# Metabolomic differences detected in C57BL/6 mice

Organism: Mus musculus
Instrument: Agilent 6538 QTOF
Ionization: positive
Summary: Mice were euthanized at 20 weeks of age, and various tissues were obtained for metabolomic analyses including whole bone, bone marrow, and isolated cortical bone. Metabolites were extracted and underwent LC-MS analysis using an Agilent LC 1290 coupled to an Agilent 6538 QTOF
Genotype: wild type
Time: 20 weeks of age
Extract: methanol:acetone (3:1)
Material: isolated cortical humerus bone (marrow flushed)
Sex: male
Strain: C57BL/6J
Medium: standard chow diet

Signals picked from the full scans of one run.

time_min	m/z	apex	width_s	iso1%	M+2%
9.56	158.066	1.4e3	23	-	-
9.59	286.117	2.2e3	14	-	-
9.61	630.675	2.2e3	7	-	-
9.61	172.861	1.5e3	20	-	-
9.65	204.884	2.1e3	33	-	-
9.65	220.880	1.8e3	30	-	-
9.65	285.271	1.5e3	31	-	-
9.65	111.513	1.4e3	12	-	-
9.70	217.097	3.6e3	8	-	-
9.70	193.923	2.4e3	12	-	-
9.72	141.953	4.3e3	65	-	-
9.72	231.900	2.4e3	8	-	-
9.75	112.954	6.4e3	109	-	-
9.75	305.148	1.8e3	16	-	-
9.77	198.121	2.1e3	50	-	-
9.79	125.984	1.7e3	15	-	-
9.84	172.856	1.4e3	38	-	-
9.90	137.041	5.9e3	14	-	-
9.90	111.940	4.0e3	25	-	-
9.93	138.965	1.4e3	31	-	-
9.95	213.886	1.9e3	38	-	-
9.95	229.080	1.6e3	12	-	-
9.97	200.852	1.6e3	20	-	-
9.97	107.070	1.5e3	61	-	-
10.04	143.995	2.9e3	53	-	-
10.06	178.884	1.6e3	11	-	-
10.06	135.001	1.4e3	16	-	-
10.09	120.964	5.0e3	154	-	-
10.11	305.154	1.7e3	20	-	-
10.13	142.974	3.9e3	35	-	-
10.13	217.097	3.3e3	12	-	-
10.13	161.977	1.7e3	46	-	-
10.18	186.105	1.8e3	12	-	-
10.18	158.959	1.7e3	26	-	-
10.20	137.041	4.5e3	10	-	-
10.20	134.891	3.3e3	15	-	-
10.20	193.923	2.6e3	16	-	-
10.22	523.032	2.4e3	4	-	-
10.22	116.970	1.6e3	15	-	-
10.24	140.919	1.7e3	20	-	-
10.27	186.100	2.5e3	10	-	-
10.29	130.084	2.1e3	22	-	-
10.34	229.080	2.4e3	12	-	-
10.34	305.148	2.2e3	14	-	-
10.38	172.861	1.4e3	59	-	-
10.40	114.914	2.8e3	14	-	-
10.40	301.134	1.4e3	34	-	-
10.43	126.961	3.2e3	23	-	-
10.45	111.943	3.4e3	12	-	-
10.45	204.889	2.1e3	12	-	-
10.45	139.104	2.0e3	10	-	-
10.45	213.886	1.8e3	44	-	-
10.49	148.110	2.1e3	76	-	-
10.56	217.103	3.0e3	12	-	-
10.56	143.991	2.9e3	18	-	-
10.56	134.891	2.7e3	42	-	-
10.56	220.875	1.6e3	20	-	-
10.59	214.910	3.9e3	10	-	-
10.59	193.928	2.2e3	19	-	-
10.61	214.136	3.3e3	110	-	-
10.63	204.884	2.4e3	26	-	-
10.65	164.925	2.9e3	23	-	-
10.68	217.097	2.9e3	11	-	-
10.68	140.915	2.1e3	20	-	-
10.70	285.276	1.6e3	26	-	-
10.72	205.905	2.4e3	143	-	-
10.72	262.918	1.5e3	83	-	-
10.74	141.957	2.5e3	15	-	-
10.79	217.103	2.9e3	8	-	-
10.81	139.104	1.7e3	49	-	-
10.81	285.271	1.6e3	29	-	-
10.84	139.100	1.7e3	20	-	-
10.86	241.877	1.7e3	31	-	-
10.88	231.905	2.6e3	133	-	-
10.88	413.261	1.7e3	22	-	-
10.88	226.152	1.5e3	22	-	-
10.88	268.040	1.4e3	26	-	-
10.90	186.100	4.0e3	34	-	-
10.90	134.887	2.3e3	12	-	-
10.95	161.977	2.0e3	75	-	-
10.97	214.915	4.2e3	170	-	-
10.99	123.962	3.1e3	8	-	-
10.99	197.910	1.5e3	15	-	-
10.99	135.001	1.4e3	20	-	-
11.06	205.900	2.1e3	18	-	-
11.08	114.914	2.1e3	7	-	-
11.08	301.134	1.6e3	10	-	-
11.11	170.069	7.3e3	14	13	-
11.11	126.023	4.4e3	15	-	-
11.13	229.085	6.1e3	22	-	-
11.13	115.956	2.9e3	26	-	-
11.13	457.164	1.5e3	19	-	-
11.15	141.953	2.7e3	25	-	-
11.18	111.943	2.3e3	12	-	-
11.20	137.106	4.0e3	11	-	-
11.20	193.923	1.9e3	42	-	-
11.22	114.955	2.8e3	27	-	-
11.24	288.918	1.6e3	204	-	-
11.27	134.891	2.0e3	11	-	-
11.31	160.982	2.9e3	183	-	-
11.31	301.134	1.6e3	10	-	-
11.36	108.961	3.5e3	14	-	-
11.38	126.961	2.7e3	37	-	-
11.40	120.968	2.9e3	19	-	-
11.43	184.883	3.5e3	227	-	-
11.43	162.916	1.9e3	72	-	-
11.47	143.995	2.8e3	95	-	-
11.49	112.046	1.8e3	22	-	-
11.49	128.948	1.5e3	37	-	-
11.49	161.981	1.4e3	14	-	-
11.52	229.080	1.7e3	12	-	-
11.52	226.152	1.6e3	45	-	-
11.54	217.097	3.7e3	41	-	-
11.54	305.148	2.0e3	22	-	-
11.56	285.271	2.3e3	26	-	-
11.58	137.106	3.7e3	30	-	-
11.63	204.884	1.6e3	46	-	-
11.70	217.103	3.4e3	42	-	-
11.70	130.155	1.7e3	40	-	-
11.72	140.915	1.5e3	33	-	-
11.74	134.891	1.9e3	26	-	-
11.79	115.956	2.7e3	23	-	-
11.79	241.877	1.7e3	44	-	-
11.86	220.875	1.7e3	8	-	-
11.86	285.276	1.6e3	19	-	-
11.88	111.943	2.3e3	26	-	-
11.90	186.105	1.9e3	35	-	-
11.90	204.889	1.6e3	29	-	-
11.92	102.127	2.3e3	25	-	-
11.95	305.154	1.7e3	11	-	-
11.99	137.102	3.7e3	15	-	-
12.02	139.104	1.8e3	11	-	-
12.02	213.886	1.8e3	50	-	-
12.06	212.135	1.5e3	14	-	-
12.08	137.958	3.0e3	12	-	-
12.08	126.961	2.1e3	18	-	-
12.11	166.128	1.4e3	18	-	-
12.15	217.097	3.3e3	35	-	-
12.17	114.914	2.2e3	26	-	-
12.20	114.955	2.2e3	12	-	-
12.20	160.176	1.5e3	5	-	-
12.31	137.106	3.6e3	33	-	-
12.31	111.940	2.3e3	41	-	-
12.31	285.276	1.8e3	12	-	-
12.40	217.103	3.3e3	8	-	-
12.40	137.962	3.1e3	82	-	-
12.40	140.915	1.5e3	22	-	-
12.42	288.918	1.8e3	76	-	-
12.42	116.928	1.5e3	89	-	-
12.54	115.956	2.9e3	61	-	-
12.56	139.100	1.6e3	20	-	-
12.58	108.957	3.5e3	90	-	-
12.61	102.951	1.8e3	22	-	-
12.61	243.882	1.4e3	11	-	-
12.67	138.101	1.0e4	16	13	-
12.67	132.075	2.8e3	10	-	-
12.67	295.147	2.2e3	135	-	-
12.67	114.955	1.5e3	11	-	-
12.72	156.074	1.4e3	31	-	-
12.72	581.514	1.4e3	10	-	-
12.74	158.959	1.7e3	19	-	-
12.74	121.086	1.6e3	41	-	-
12.79	248.893	2.1e3	79	-	-
12.79	285.271	2.0e3	5	-	-
12.81	156.887	7.2e3	214	-	-
12.81	126.965	2.0e3	10	-	-
12.81	197.910	1.4e3	31	-	-
12.81	128.948	1.4e3	23	-	-
12.83	160.176	1.8e3	12	-	-
12.88	285.276	1.8e3	33	-	-
12.90	135.001	1.4e3	19	-	-
12.92	111.940	2.1e3	18	-	-
12.95	114.951	2.0e3	11	-	-
13.01	138.101	1.0e4	25	-	-
13.01	217.097	3.4e3	27	-	-
13.13	285.271	1.8e3	33	-	-
13.13	162.916	1.7e3	26	-	-
13.17	108.961	2.6e3	20	-	-
13.17	141.957	1.9e3	7	-	-
13.20	231.900	2.2e3	15	-	-
13.20	114.955	1.9e3	48	-	-
13.20	256.902	1.4e3	12	-	-
13.22	107.965	6.3e3	398	-	-
13.24	120.968	2.7e3	20	-	-
13.26	212.140	1.6e3	23	-	-
13.31	138.097	8.5e3	69	-	-
13.33	137.106	3.0e3	49	-	-
13.36	125.984	1.6e3	11	-	-
13.38	305.154	1.7e3	19	-	-
13.40	625.741	1.5e3	8	-	-
13.45	141.953	2.4e3	30	-	-
13.47	217.103	3.7e3	29	-	-
13.49	113.006	4.4e3	12	-	-
13.51	126.124	2.2e3	59	-	-
13.54	120.968	2.6e3	14	-	-
13.54	301.134	1.9e3	45	-	-
13.56	130.155	1.9e3	30	-	-
13.58	124.959	4.0e3	10	-	-
13.58	120.964	2.6e3	71	-	-
13.63	108.957	2.8e3	54	-	-
